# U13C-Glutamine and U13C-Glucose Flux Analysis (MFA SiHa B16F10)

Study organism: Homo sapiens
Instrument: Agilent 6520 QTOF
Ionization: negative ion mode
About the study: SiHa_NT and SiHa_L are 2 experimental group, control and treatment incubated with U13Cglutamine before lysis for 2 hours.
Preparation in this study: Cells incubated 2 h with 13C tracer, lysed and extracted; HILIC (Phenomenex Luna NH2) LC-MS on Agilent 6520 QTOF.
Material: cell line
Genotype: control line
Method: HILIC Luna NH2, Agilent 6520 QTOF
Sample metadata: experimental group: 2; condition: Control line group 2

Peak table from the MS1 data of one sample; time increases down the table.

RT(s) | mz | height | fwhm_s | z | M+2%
1030 | 96.970 | 9.7e2 | 14 | - | -
1030 | 235.109 | 8.5e2 | 10 | - | -
1031 | 78.960 | 1.7e3 | 20 | - | -
1031 | 152.931 | 1.1e3 | 66 | - | -
1031 | 397.864 | 1.1e3 | 13 | - | -
1031 | 314.896 | 9.9e2 | 4 | - | -
1032 | 475.297 | 1.0e3 | 17 | - | -
1033 | 256.895 | 1.7e3 | 27 | - | -
1034 | 334.869 | 9.0e2 | 28 | - | -
1035 | 354.849 | 1.0e3 | 14 | - | -
1036 | 210.918 | 1.9e3 | 6 | - | -
1036 | 285.096 | 1.3e3 | 8 | - | -
1037 | 158.944 | 8.8e2 | 28 | - | -
1039 | 233.045 | 1.2e3 | 6 | - | -
1039 | 581.366 | 9.9e2 | 7 | - | -
1040 | 94.981 | 1.0e3 | 16 | - | -
1041 | 459.307 | 1.0e3 | 12 | - | -
1042 | 705.991 | 1.5e3 | 104 | - | -
1044 | 428.837 | 2.1e3 | 56 | - | -
1044 | 332.857 | 1.4e3 | 18 | - | -
1045 | 216.856 | 2.0e3 | 16 | - | -
1045 | 461.289 | 1.3e3 | 141 | - | -
1045 | 325.005 | 9.4e2 | 13 | - | -
1046 | 174.902 | 2.0e3 | 27 | - | -
1046 | 236.951 | 1.8e3 | 28 | - | -
1046 | 160.892 | 1.2e3 | 36 | - | -
1046 | 136.891 | 1.2e3 | 18 | - | -
1046 | 211.074 | 9.0e2 | 8 | - | -
1047 | 118.931 | 2.1e3 | 17 | - | -
1047 | 247.059 | 9.7e2 | 15 | - | -
1048 | 138.936 | 2.2e3 | 18 | - | -
1048 | 303.084 | 1.7e3 | 20 | - | -
1048 | 193.056 | 1.3e3 | 22 | - | -
1048 | 257.924 | 1.2e3 | 27 | - | -
1048 | 254.956 | 9.6e2 | 10 | - | -
1049 | 254.891 | 1.2e3 | 12 | - | -
1049 | 227.201 | 8.6e2 | 17 | - | -
1050 | 193.908 | 1.2e3 | 11 | - | -
1051 | 233.047 | 1.4e3 | 10 | - | -
1053 | 193.910 | 1.1e3 | 11 | - | -
1053 | 247.062 | 1.0e3 | 8 | - | -
1054 | 233.922 | 1.6e3 | 14 | - | -
1054 | 198.906 | 1.0e3 | 11 | - | -
1054 | 255.236 | 1.0e3 | 10 | - | -
1054 | 388.971 | 9.0e2 | 16 | - | -
1055 | 404.232 | 1.0e3 | 71 | - | -
1056 | 186.973 | 1.2e3 | 34 | - | -
1056 | 332.853 | 1.1e3 | 8 | - | -
1056 | 211.079 | 1.1e3 | 24 | - | -
1056 | 283.266 | 8.7e2 | 8 | - | -
1057 | 285.091 | 1.2e3 | 7 | - | -
1058 | 448.270 | 9.3e2 | 33 | - | -
1059 | 146.029 | 1.1e3 | 7 | - | -
1061 | 271.097 | 1.6e3 | 52 | - | -
1061 | 254.898 | 1.2e3 | 11 | - | -
1061 | 247.057 | 9.9e2 | 6 | - | -
1062 | 204.913 | 1.6e3 | 87 | - | -
1062 | 335.901 | 1.4e3 | 42 | - | -
1062 | 118.929 | 8.6e2 | 15 | - | -
1063 | 370.867 | 1.4e3 | 10 | - | -
1065 | 261.128 | 8.8e2 | 26 | - | -
1066 | 489.286 | 9.2e2 | 21 | - | -
1067 | 271.098 | 1.3e3 | 87 | - | -
1067 | 212.915 | 9.5e2 | 13 | - | -
1067 | 581.370 | 8.5e2 | 22 | - | -
1068 | 705.992 | 1.2e3 | 38 | - | -
1068 | 275.104 | 1.0e3 | 13 | - | -
1068 | 196.992 | 1.0e3 | 6 | - | -
1068 | 361.190 | 1.0e3 | 145 | - | -
1068 | 146.027 | 9.0e2 | 13 | - | -
1069 | 275.882 | 1.1e3 | 39 | - | -
1069 | 261.127 | 1.0e3 | 43 | - | -
1069 | 235.111 | 1.0e3 | 29 | - | -
1069 | 288.912 | 8.7e2 | 12 | - | -
1069 | 307.079 | 8.6e2 | 35 | - | -
1070 | 430.835 | 9.0e2 | 69 | - | -
1070 | 198.958 | 8.5e2 | 14 | - | -
1070 | 235.178 | 8.5e2 | 11 | - | -
1071 | 685.200 | 2.5e3 | 22 | 1 | -
1071 | 335.900 | 1.4e3 | 12 | - | -
1072 | 174.059 | 1.8e3 | 79 | - | -
1073 | 214.914 | 1.5e3 | 23 | - | -
1073 | 452.094 | 1.3e3 | 21 | - | -
1074 | 489.293 | 8.9e2 | 7 | - | -
1075 | 176.979 | 2.1e3 | 55 | - | -
1075 | 254.957 | 1.3e3 | 12 | - | -
1076 | 447.272 | 1.7e3 | 8 | - | -
1076 | 253.023 | 1.0e3 | 11 | - | -
1077 | 257.927 | 9.6e2 | 9 | - | -
1078 | 150.937 | 1.8e3 | 52 | - | -
1078 | 288.909 | 9.0e2 | 25 | - | -
1078 | 188.941 | 8.8e2 | 5 | - | -
1078 | 304.168 | 8.6e2 | 24 | - | -
1079 | 390.251 | 1.2e3 | 70 | - | -
1080 | 233.047 | 1.8e3 | 25 | - | -
1081 | 335.904 | 1.3e3 | 12 | - | -
1081 | 312.897 | 9.2e2 | 26 | - | -
1082 | 295.990 | 1.6e3 | 20 | - | -
1082 | 275.106 | 1.3e3 | 73 | - | -
1082 | 188.939 | 9.9e2 | 8 | - | -
1082 | 220.886 | 9.2e2 | 11 | - | -
1082 | 205.037 | 8.6e2 | 25 | - | -
1083 | 585.045 | 1.4e3 | 17 | - | -
1083 | 461.289 | 1.3e3 | 23 | 1 | 60
1083 | 338.898 | 1.0e3 | 15 | - | -
1083 | 116.026 | 8.8e2 | 21 | - | -
1085 | 294.993 | 2.0e3 | 20 | - | -
1085 | 581.365 | 9.3e2 | 97 | - | -
1085 | 298.005 | 8.9e2 | 23 | - | -
1086 | 113.016 | 2.4e3 | 19 | - | -
1086 | 134.972 | 1.9e3 | 245 | - | -
1086 | 112.013 | 1.8e3 | 17 | - | -
1086 | 211.077 | 1.1e3 | 18 | - | -
1086 | 293.994 | 9.1e2 | 13 | - | -
1087 | 233.045 | 1.6e3 | 10 | - | -
1087 | 129.019 | 1.3e3 | 29 | - | -
1087 | 297.003 | 1.3e3 | 13 | - | -
1087 | 298.002 | 9.8e2 | 13 | - | -
1087 | 147.030 | 9.2e2 | 20 | - | -
1087 | 257.923 | 9.2e2 | 13 | - | -
1087 | 607.380 | 8.9e2 | 188 | - | -
1087 | 347.211 | 8.7e2 | 34 | - | -
1088 | 114.019 | 2.3e3 | 18 | - | -
1088 | 115.023 | 1.7e3 | 23 | - | -
1088 | 310.986 | 1.0e3 | 9 | - | -
1089 | 178.894 | 9.2e2 | 31 | - | -
1090 | 338.895 | 1.0e3 | 9 | - | -
1091 | 475.302 | 1.4e3 | 114 | - | -
1091 | 198.956 | 8.7e2 | 12 | - | -
1092 | 434.293 | 1.0e3 | 76 | - | -
1092 | 440.871 | 8.7e2 | 29 | - | -
1093 | 435.279 | 9.6e2 | 54 | - | -
1093 | 463.277 | 8.6e2 | 7 | - | -
1094 | 208.069 | 1.3e3 | 59 | - | -
1095 | 432.263 | 1.7e3 | 133 | - | -
1095 | 956.974 | 1.2e3 | 136 | - | -
1096 | 235.182 | 1.1e3 | 29 | - | -
1096 | 285.046 | 9.8e2 | 22 | - | -
1097 | 459.306 | 1.3e3 | 59 | - | -
1098 | 288.914 | 1.1e3 | 8 | - | -
1098 | 235.111 | 9.8e2 | 73 | - | -
1098 | 220.886 | 9.2e2 | 12 | - | -
1099 | 489.287 | 8.5e2 | 11 | - | -
1102 | 192.066 | 1.4e3 | 10 | - | -
1103 | 311.902 | 1.2e3 | 42 | - | -
1103 | 463.285 | 8.6e2 | 8 | - | -
1104 | 211.080 | 8.5e2 | 10 | - | -
1105 | 220.888 | 8.7e2 | 66 | - | -
1106 | 257.926 | 1.2e3 | 21 | - | -
1106 | 398.865 | 9.7e2 | 9 | - | -
1107 | 150.939 | 1.5e3 | 16 | - | -
1109 | 197.904 | 8.6e2 | 29 | - | -
1110 | 705.991 | 1.4e3 | 93 | - | -
1110 | 150.941 | 1.4e3 | 13 | - | -
1110 | 475.302 | 1.3e3 | 33 | - | -
1110 | 247.056 | 9.1e2 | 8 | - | -
1110 | 283.262 | 8.4e2 | 27 | - | -
1111 | 188.934 | 1.1e3 | 10 | - | -
1112 | 404.233 | 1.0e3 | 26 | - | -
1113 | 440.876 | 1.1e3 | 29 | - | -
1113 | 607.380 | 9.1e2 | 123 | - | -
1113 | 643.360 | 9.1e2 | 19 | - | -
1114 | 177.033 | 1.3e3 | 18 | - | -
1114 | 155.060 | 1.2e3 | 70 | - | -
1114 | 146.029 | 1.1e3 | 50 | - | -
1114 | 353.861 | 8.5e2 | 14 | - | -
1115 | 448.271 | 9.7e2 | 48 | - | -
1115 | 291.100 | 8.6e2 | 13 | - | -
1116 | 364.889 | 1.1e3 | 29 | - | -
1116 | 304.170 | 9.2e2 | 13 | - | -
1117 | 219.564 | 1.2e3 | 10 | - | -
1117 | 285.044 | 1.1e3 | 21 | - | -
1117 | 363.207 | 9.0e2 | 7 | - | -
1118 | 150.937 | 1.2e3 | 5 | - | -
1119 | 312.899 | 1.5e3 | 18 | - | -
1120 | 404.229 | 8.5e2 | 13 | - | -
1121 | 176.978 | 1.7e3 | 10 | - | -
1121 | 354.858 | 1.1e3 | 12 | - | -
1121 | 489.290 | 1.1e3 | 20 | 1 | -
1122 | 475.302 | 1.5e3 | 172 | - | -
1122 | 197.908 | 1.0e3 | 7 | - | -
1123 | 450.286 | 8.6e2 | 27 | - | -
1124 | 196.994 | 1.4e3 | 19 | - | -
1124 | 235.181 | 1.0e3 | 55 | - | -
1125 | 254.959 | 1.4e3 | 35 | - | -
1125 | 261.131 | 9.1e2 | 6 | - | -
1126 | 434.294 | 1.1e3 | 14 | - | -
1126 | 219.561 | 9.4e2 | 6 | - | -
1127 | 94.981 | 1.3e3 | 162 | - | -
1127 | 372.865 | 9.4e2 | 28 | - | -
1128 | 193.034 | 1.5e3 | 5 | - | -
1128 | 150.941 | 1.5e3 | 6 | - | -
1128 | 247.048 | 1.1e3 | 24 | - | -
1128 | 304.168 | 1.1e3 | 13 | - | -
1128 | 534.809 | 1.1e3 | 28 | - | -
1128 | 435.280 | 9.5e2 | 23 | - | -
1128 | 188.903 | 9.0e2 | 25 | - | -
1129 | 352.855 | 2.8e3 | 8 | - | -
1129 | 155.060 | 1.3e3 | 11 | - | -
1129 | 211.079 | 9.4e2 | 23 | - | -
1130 | 59.015 | 2.3e3 | 303 | - | -
1130 | 428.837 | 1.5e3 | 157 | - | -
1131 | 233.048 | 1.5e3 | 17 | - | -
1132 | 408.012 | 1.1e3 | 21 | - | -
1132 | 198.958 | 8.4e2 | 14 | - | -
1133 | 489.287 | 9.5e2 | 11 | - | -
1133 | 216.916 | 8.7e2 | 22 | - | -
1134 | 220.887 | 1.0e3 | 68 | - | -
1134 | 380.904 | 8.5e2 | 24 | - | -
1136 | 447.275 | 1.9e3 | 170 | - | -
1136 | 285.098 | 1.5e3 | 72 | - | -
1136 | 176.978 | 1.4e3 | 10 | - | -
1137 | 431.038 | 2.5e3 | 23 | - | -
1137 | 275.883 | 9.0e2 | 18 | - | -
1137 | 309.086 | 8.7e2 | 40 | - | -
1138 | 404.232 | 1.2e3 | 96 | - | -
1138 | 208.068 | 1.1e3 | 14 | - | -
1138 | 120.037 | 9.6e2 | 80 | - | -
1139 | 288.910 | 2.0e3 | 79 | - | -
1139 | 254.900 | 1.3e3 | 9 | - | -
1139 | 364.888 | 1.3e3 | 23 | - | -
1139 | 196.037 | 9.5e2 | 12 | - | -
1141 | 372.869 | 1.1e3 | 9 | - | -
1141 | 366.889 | 8.8e2 | 13 | - | -
1142 | 414.868 | 1.4e3 | 39 | - | -
1144 | 311.902 | 1.6e3 | 48 | - | -
1144 | 261.127 | 1.1e3 | 67 | - | -
1145 | 211.080 | 8.6e2 | 7 | - | -
1146 | 285.099 | 1.1e3 | 58 | - | -
1146 | 196.991 | 1.1e3 | 11 | - | -
1146 | 374.854 | 9.7e2 | 12 | - | -
1147 | 214.914 | 2.4e3 | 68 | 1 | -
1147 | 254.958 | 1.2e3 | 13 | - | -
1147 | 117.929 | 1.0e3 | 34 | - | -
1147 | 423.272 | 9.8e2 | 72 | - | -
1147 | 490.796 | 8.4e2 | 10 | 2 | -
1148 | 307.079 | 1.7e3 | 42 | - | -
1149 | 233.043 | 1.6e3 | 22 | - | -
1150 | 493.315 | 8.4e2 | 19 | - | -
1151 | 308.081 | 2.2e3 | 52 | - | -
1151 | 275.108 | 1.3e3 | 19 | - | -
1151 | 310.092 | 9.1e2 | 14 | - | -
1152 | 155.060 | 1.2e3 | 16 | - | -
1152 | 318.148 | 1.1e3 | 157 | - | -
1152 | 312.986 | 1.0e3 | 87 | - | -
1153 | 270.931 | 1.2e3 | 14 | - | -
1153 | 448.267 | 9.4e2 | 41 | - | -
1154 | 312.896 | 1.1e3 | 9 | - | -
1154 | 150.937 | 1.1e3 | 5 | - | -
1155 | 358.018 | 1.7e3 | 19 | - | -
1155 | 196.993 | 1.3e3 | 35 | - | -
1155 | 254.961 | 1.1e3 | 8 | - | -
1155 | 235.108 | 8.9e2 | 9 | - | -
1155 | 304.171 | 8.8e2 | 26 | - | -
1156 | 449.289 | 2.5e3 | 356 | - | -
1156 | 174.059 | 2.0e3 | 28 | - | -
1156 | 327.086 | 1.6e3 | 22 | - | -
1156 | 380.907 | 1.0e3 | 8 | - | -
1157 | 216.053 | 1.6e3 | 8 | - | -
1157 | 253.020 | 1.5e3 | 89 | - | -
1157 | 208.072 | 1.2e3 | 92 | - | -
1157 | 172.062 | 1.0e3 | 23 | - | -
1157 | 435.279 | 8.9e2 | 15 | - | -
1158 | 325.077 | 2.6e3 | 25 | - | -
1158 | 307.074 | 2.6e3 | 21 | - | -
1158 | 305.061 | 2.2e3 | 20 | - | -
1158 | 196.053 | 1.0e3 | 16 | - | -
1159 | 310.086 | 1.1e3 | 44 | - | -
1159 | 146.034 | 8.5e2 | 8 | - | -
1160 | 325.080 | 2.8e3 | 11 | - | -
1160 | 150.941 | 1.5e3 | 9 | - | -
1160 | 309.080 | 1.4e3 | 29 | - | -
1160 | 265.148 | 1.0e3 | 23 | - | -
1160 | 347.211 | 9.3e2 | 19 | - | -
1161 | 193.044 | 1.2e3 | 13 | - | -
1161 | 157.123 | 9.6e2 | 13 | - | -
1162 | 342.044 | 2.3e3 | 19 | - | -
1162 | 326.082 | 2.0e3 | 21 | - | -
1162 | 254.904 | 1.5e3 | 39 | - | -
1162 | 216.050 | 1.3e3 | 5 | - | -
1162 | 271.099 | 1.1e3 | 9 | - | -
1162 | 424.035 | 9.0e2 | 14 | - | -
1163 | 174.059 | 2.1e3 | 143 | - | -
1163 | 212.914 | 1.4e3 | 83 | - | -
1164 | 328.087 | 8.7e2 | 14 | - | -
1165 | 459.308 | 1.5e3 | 109 | - | -
1165 | 465.285 | 8.5e2 | 36 | - | -
1166 | 271.098 | 1.3e3 | 132 | - | -
1167 | 434.294 | 1.0e3 | 45 | - | -
1168 | 312.899 | 1.7e3 | 52 | - | -
1168 | 176.981 | 1.7e3 | 20 | - | -
1168 | 259.920 | 1.4e3 | 43 | - | -
1168 | 353.856 | 1.3e3 | 62 | - | -
1168 | 489.286 | 9.9e2 | 80 | - | -
1169 | 177.897 | 1.2e3 | 53 | - | -
1170 | 276.882 | 1.0e3 | 8 | - | -
1171 | 318.887 | 1.1e3 | 43 | - | -
1172 | 275.105 | 1.2e3 | 91 | - | -
1172 | 581.367 | 9.7e2 | 16 | - | -
1172 | 304.167 | 8.9e2 | 31 | - | -
1172 | 366.887 | 8.9e2 | 52 | - | -
1173 | 176.978 | 1.5e3 | 15 | - | -
1174 | 463.281 | 9.7e2 | 30 | - | -
1176 | 249.017 | 1.1e3 | 27 | - | -
1176 | 193.043 | 1.0e3 | 9 | - | -
1176 | 146.031 | 9.4e2 | 30 | - | -
1176 | 435.281 | 9.3e2 | 14 | - | -
1177 | 211.076 | 9.1e2 | 30 | - | -
1177 | 211.912 | 8.8e2 | 6 | - | -
1178 | 412.824 | 2.5e3 | 41 | - | -
1179 | 433.294 | 2.9e3 | 288 | - | -
1179 | 212.917 | 1.3e3 | 13 | - | -
1180 | 432.266 | 1.2e3 | 25 | - | -
1181 | 345.010 | 1.3e3 | 21 | - | -
1181 | 235.182 | 1.1e3 | 12 | - | -
1181 | 260.917 | 9.6e2 | 24 | - | -
1182 | 177.035 | 1.4e3 | 32 | - | -
1182 | 120.036 | 1.3e3 | 17 | - | -
1182 | 423.277 | 8.5e2 | 8 | - | -
1184 | 196.991 | 1.1e3 | 15 | - | -
1185 | 253.019 | 1.3e3 | 27 | - | -
1185 | 235.112 | 9.6e2 | 11 | - | -
1185 | 489.289 | 8.9e2 | 16 | - | -
1186 | 416.269 | 1.6e3 | 52 | - | -
1186 | 195.067 | 8.4e2 | 16 | - | -
1188 | 423.272 | 1.1e3 | 48 | - | -
1189 | 413.822 | 9.4e2 | 7 | - | -
1189 | 406.250 | 8.5e2 | 14 | - | -
1190 | 233.043 | 1.5e3 | 16 | - | -
1190 | 255.233 | 1.0e3 | 30 | - | -
1190 | 235.180 | 9.0e2 | 60 | - | -
1191 | 288.910 | 2.4e3 | 31 | - | -
1191 | 275.882 | 1.0e3 | 70 | - | -
1192 | 214.914 | 2.5e3 | 77 | - | -
1192 | 248.974 | 2.2e3 | 11 | - | -
1192 | 208.068 | 1.1e3 | 15 | - | -
1193 | 435.278 | 1.0e3 | 44 | - | -
1193 | 235.183 | 8.5e2 | 8 | - | -
1194 | 406.244 | 1.1e3 | 13 | - | -
1195 | 254.903 | 1.3e3 | 15 | - | -
1196 | 259.923 | 1.2e3 | 8 | - | -
1197 | 193.052 | 1.1e3 | 4 | - | -
1198 | 380.902 | 1.1e3 | 42 | - | -
1199 | 432.263 | 1.5e3 | 47 | - | -
1200 | 177.038 | 1.0e3 | 7 | - | -
1201 | 248.972 | 1.7e3 | 7 | - | -
1201 | 434.291 | 1.1e3 | 38 | - | -
1201 | 351.864 | 1.0e3 | 7 | - | -
1201 | 198.955 | 9.2e2 | 26 | - | -
1202 | 159.891 | 1.4e3 | 8 | - | -
1202 | 354.853 | 1.4e3 | 11 | - | -
1202 | 366.889 | 8.8e2 | 13 | - | -
1203 | 233.046 | 1.5e3 | 28 | - | -
1203 | 481.977 | 1.4e3 | 25 | - | -
1203 | 473.289 | 1.4e3 | 29 | - | -
1203 | 196.995 | 1.2e3 | 15 | - | -
1203 | 413.876 | 8.8e2 | 7 | - | -
1204 | 364.889 | 1.9e3 | 74 | - | -
1204 | 415.871 | 9.7e2 | 44 | - | -
1204 | 448.271 | 9.0e2 | 16 | - | -
1204 | 260.918 | 8.7e2 | 21 | - | -
1205 | 273.007 | 9.0e2 | 14 | - | -
1206 | 275.884 | 1.0e3 | 17 | - | -
1206 | 330.904 | 8.9e2 | 8 | - | -
1207 | 122.967 | 9.8e2 | 34 | - | -
1208 | 211.077 | 9.1e2 | 11 | - | -
1208 | 261.127 | 8.8e2 | 47 | - | -
1209 | 255.231 | 1.5e3 | 10 | - | -
1209 | 254.959 | 1.2e3 | 53 | - | -
1209 | 351.862 | 1.2e3 | 48 | - | -
1209 | 486.986 | 1.1e3 | 10 | - | -
1209 | 304.170 | 1.0e3 | 27 | - | -
1209 | 197.903 | 8.5e2 | 14 | - | -
1210 | 288.911 | 1.8e3 | 17 | - | -
1210 | 473.291 | 9.3e2 | 10 | - | -
1210 | 581.365 | 8.9e2 | 27 | - | -
1211 | 270.932 | 1.3e3 | 18 | - | -
1211 | 461.291 | 1.3e3 | 9 | - | -
1211 | 193.046 | 1.1e3 | 13 | - | -
1212 | 152.931 | 9.4e2 | 50 | - | -
1213 | 691.976 | 2.9e3 | 7 | - | -
1213 | 1030.014 | 2.1e3 | 4 | - | -
1214 | 186.973 | 1.7e3 | 132 | - | -
1214 | 177.034 | 1.1e3 | 12 | - | -
1214 | 363.207 | 8.5e2 | 20 | - | -
1215 | 254.903 | 1.8e3 | 12 | - | -
1216 | 264.008 | 1.6e3 | 149 | - | -
1216 | 374.857 | 9.0e2 | 20 | - | -
1217 | 461.287 | 1.3e3 | 53 | - | -
1217 | 196.992 | 1.2e3 | 29 | - | -
1217 | 409.012 | 8.8e2 | 13 | - | -
1218 | 489.984 | 2.4e3 | 21 | - | -
1218 | 691.974 | 2.3e3 | 4 | - | -
1219 | 482.961 | 2.6e3 | 24 | - | -
1219 | 264.005 | 1.6e3 | 10 | - | -
1219 | 459.307 | 1.4e3 | 92 | - | -
1219 | 249.018 | 8.8e2 | 10 | - | -
1220 | 380.903 | 1.3e3 | 17 | - | -
1220 | 402.994 | 1.1e3 | 23 | - | -
1220 | 473.285 | 1.1e3 | 6 | - | -
